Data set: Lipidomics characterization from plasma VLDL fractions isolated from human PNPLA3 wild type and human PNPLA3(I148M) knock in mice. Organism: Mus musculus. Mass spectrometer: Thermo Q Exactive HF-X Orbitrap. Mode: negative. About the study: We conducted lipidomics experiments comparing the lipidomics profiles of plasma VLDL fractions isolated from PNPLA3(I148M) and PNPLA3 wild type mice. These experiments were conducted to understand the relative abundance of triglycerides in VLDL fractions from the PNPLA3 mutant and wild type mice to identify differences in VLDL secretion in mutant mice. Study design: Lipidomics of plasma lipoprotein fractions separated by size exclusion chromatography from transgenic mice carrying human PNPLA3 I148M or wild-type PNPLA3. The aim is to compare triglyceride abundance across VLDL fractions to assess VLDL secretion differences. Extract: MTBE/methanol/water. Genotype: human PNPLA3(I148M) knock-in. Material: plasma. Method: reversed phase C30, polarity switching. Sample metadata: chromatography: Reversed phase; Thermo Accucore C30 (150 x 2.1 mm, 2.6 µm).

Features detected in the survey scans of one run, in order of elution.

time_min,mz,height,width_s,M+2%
12.26,488.949,9.3e4,15,-
12.26,346.998,7.8e4,13,-
12.26,381.151,6.6e4,7,-
12.28,272.051,2.5e5,14,-
12.28,486.952,2.4e5,20,-
12.28,490.859,2.3e5,19,-
12.28,221.154,1.0e5,23,-
12.28,231.110,7.6e4,6,-
12.30,504.876,1.8e5,24,-
12.30,421.110,1.3e5,7,-
12.30,357.124,1.3e5,6,-
12.30,384.114,1.1e5,11,-
12.30,301.115,1.1e5,17,-
12.30,329.158,1.0e5,18,-
12.30,355.124,9.6e4,11,-
12.30,587.842,9.3e4,12,-
12.30,401.142,9.1e4,4,-
12.30,541.862,8.9e4,15,-
12.30,384.949,8.0e4,7,-
12.30,415.158,7.7e4,9,-
12.30,811.584,6.9e4,5,-
12.31,287.098,2.9e5,10,-
12.31,572.822,2.1e5,19,-
12.31,328.904,2.1e5,8,-
12.31,747.612,1.9e5,10,-
12.31,428.102,1.8e5,8,-
12.31,385.135,1.7e5,12,-
12.31,383.119,1.4e5,9,-
12.31,473.283,1.3e5,5,-
12.31,851.631,1.1e5,10,-
12.31,253.089,1.1e5,10,-
12.31,542.831,1.1e5,24,-
12.31,425.141,1.1e5,6,-
12.31,236.106,1.1e5,25,-
12.31,210.884,1.0e5,13,-
12.31,232.932,9.7e4,4,-
12.31,369.067,9.7e4,7,-
12.31,428.140,9.6e4,4,-
12.31,481.333,7.6e4,5,-
12.31,397.146,7.0e4,10,-
12.32,457.167,2.7e5,9,-
12.32,400.109,2.3e5,7,-
12.32,342.053,2.2e5,10,-
12.32,300.082,2.2e5,11,-
12.32,386.130,2.2e5,9,-
12.32,485.162,2.0e5,8,-
12.32,871.536,2.0e5,6,-
12.32,327.093,1.8e5,8,-
12.32,264.935,1.7e5,8,-
12.32,553.881,1.7e5,18,-
12.32,503.907,1.7e5,24,-
12.32,540.834,1.7e5,19,-
12.32,278.111,1.6e5,14,-
12.32,721.587,1.5e5,7,-
12.32,263.985,1.5e5,16,-
12.32,471.146,1.5e5,8,-
12.32,399.150,1.4e5,15,-
12.32,769.573,1.4e5,6,-
12.32,356.145,1.4e5,8,-
12.32,314.109,1.3e5,10,-
12.32,430.070,1.2e5,7,-
12.32,453.136,1.2e5,9,-
12.32,524.820,1.1e5,25,-
12.32,292.091,1.1e5,8,-
12.32,236.930,1.0e5,83,-
12.32,356.119,9.2e4,15,-
12.32,398.130,9.1e4,11,-
12.32,436.952,8.4e4,16,-
12.32,426.985,8.2e4,4,-
12.32,467.949,7.4e4,8,-
12.32,403.093,7.2e4,6,-
12.34,367.135,2.7e5,13,-
12.34,341.108,1.9e5,10,-
12.34,301.077,1.7e5,9,-
12.34,429.136,1.7e5,11,-
12.34,735.583,1.7e5,7,-
12.34,590.832,1.6e5,19,-
12.34,519.919,1.5e5,17,-
12.34,204.970,1.5e5,7,-
12.34,424.934,1.1e5,20,-
12.34,441.136,1.0e5,6,-
12.34,762.602,9.6e4,10,-
12.34,301.041,9.1e4,5,-
12.34,397.096,8.1e4,4,-
12.34,387.114,6.9e4,7,-
12.35,238.008,2.2e5,9,-
12.35,574.820,2.1e5,18,-
12.35,427.106,1.4e5,7,-
12.35,526.817,1.4e5,24,-
12.35,517.029,1.4e5,6,-
12.35,358.086,1.3e5,13,-
12.35,510.866,1.3e5,10,-
12.35,400.885,1.2e5,7,-
12.35,699.619,1.1e5,14,-
12.35,428.964,1.0e5,24,-
12.35,212.882,8.8e4,10,-
12.35,488.862,8.2e4,20,-
12.35,438.949,7.2e4,17,-
12.35,351.119,6.6e4,4,-
12.37,588.836,2.9e5,18,-
12.37,808.535,2.7e5,7,-
12.37,224.964,1.5e5,22,-
12.37,539.865,1.4e5,29,-
12.37,422.937,1.3e5,22,-
12.37,876.527,1.2e5,7,-
12.37,496.850,1.1e5,23,-
12.37,524.908,7.7e4,22,-
12.38,506.872,2.5e5,18,-
12.38,472.911,2.1e5,16,-
12.38,427.972,2.1e5,19,-
12.38,564.896,1.7e5,19,-
12.38,558.868,1.2e5,18,-
12.38,250.161,1.1e5,36,-
12.38,544.852,1.0e5,15,-
12.38,245.989,9.8e4,26,-
12.38,247.794,9.0e4,21,-
12.38,622.797,8.1e4,13,-
12.38,365.135,7.6e4,10,-
12.40,458.895,3.0e5,23,-
12.40,466.945,2.6e5,34,-
12.40,548.883,2.2e5,19,-
12.40,534.867,2.0e5,17,-
12.40,505.904,1.8e5,19,-
12.40,530.935,1.5e5,22,-
12.40,316.948,1.3e5,16,-
12.40,434.981,1.0e5,30,-
12.40,543.027,7.5e4,7,-
12.41,494.853,2.2e5,22,-
12.41,570.825,1.3e5,17,-
12.41,474.908,1.3e5,23,-
12.41,378.919,1.2e5,14,-
12.41,496.974,9.0e4,12,-
12.41,237.076,8.6e4,17,-
12.43,262.075,2.2e5,5,-
12.43,262.989,1.2e5,17,-
12.43,474.933,1.1e5,23,-
12.43,299.919,1.1e5,11,-
12.43,576.816,1.0e5,18,-
12.43,407.169,9.1e4,10,-
12.44,534.931,1.5e5,34,-
12.44,296.982,1.2e5,5,-
12.44,471.943,1.2e5,29,-
12.44,620.800,8.9e4,19,-
12.44,501.910,7.3e4,12,-
12.46,773.583,2.6e5,8,-
12.46,616.869,6.9e4,5,-
12.47,830.498,1.5e5,6,-
12.47,243.060,8.6e4,18,-
12.47,339.904,8.2e4,15,-
12.49,576.882,8.4e4,16,-
12.50,499.436,1.4e5,26,-
12.50,455.411,1.2e5,4,-
12.50,817.536,9.7e4,11,-
12.50,219.098,7.2e4,23,-
12.50,743.596,6.6e4,10,-
12.52,818.533,1.1e5,10,-
12.52,902.594,1.0e5,7,-
12.52,246.121,6.9e4,8,-
12.53,826.470,2.9e5,10,-
12.53,766.540,2.4e5,11,-
12.53,956.520,1.6e5,13,-
12.53,827.003,1.3e5,6,-
12.53,826.104,7.8e4,5,-
12.53,375.152,7.7e4,10,-
12.54,940.541,9.4e4,10,-
12.54,1031.531,9.0e4,10,-
12.54,884.522,8.0e4,5,-
12.56,206.646,2.8e5,10,-
12.56,909.574,2.2e5,10,-
12.56,206.891,2.0e5,10,-
12.56,816.533,1.7e5,10,-
12.56,206.897,1.5e5,10,-
12.56,244.107,8.4e4,9,-
12.56,424.934,7.2e4,23,-
12.56,239.129,6.7e4,10,-
12.57,962.536,2.9e5,11,-
12.57,744.565,2.8e5,7,-
12.57,675.522,1.0e5,7,-
12.57,826.140,9.3e4,5,-
12.57,236.106,8.2e4,22,-
12.57,977.561,7.9e4,10,-
12.57,462.889,7.1e4,10,-
12.59,467.448,1.1e5,24,-
12.59,957.522,9.0e4,10,-
12.59,843.553,8.6e4,8,-
12.59,852.964,8.0e4,50,-
12.59,436.952,6.7e4,19,-
12.59,634.881,6.6e4,11,-
12.60,1030.525,1.3e5,11,-
12.60,249.963,8.3e4,5,-
12.62,652.829,1.1e5,82,-
12.62,616.870,1.1e5,56,-
12.62,642.807,7.1e4,5,-
12.62,327.093,7.1e4,14,-
12.63,550.946,1.5e5,13,-
12.63,540.924,1.2e5,20,-
12.63,325.185,8.7e4,14,-
12.63,213.150,7.1e4,6,-
12.65,604.852,2.1e5,45,-
12.65,574.885,2.1e5,18,-
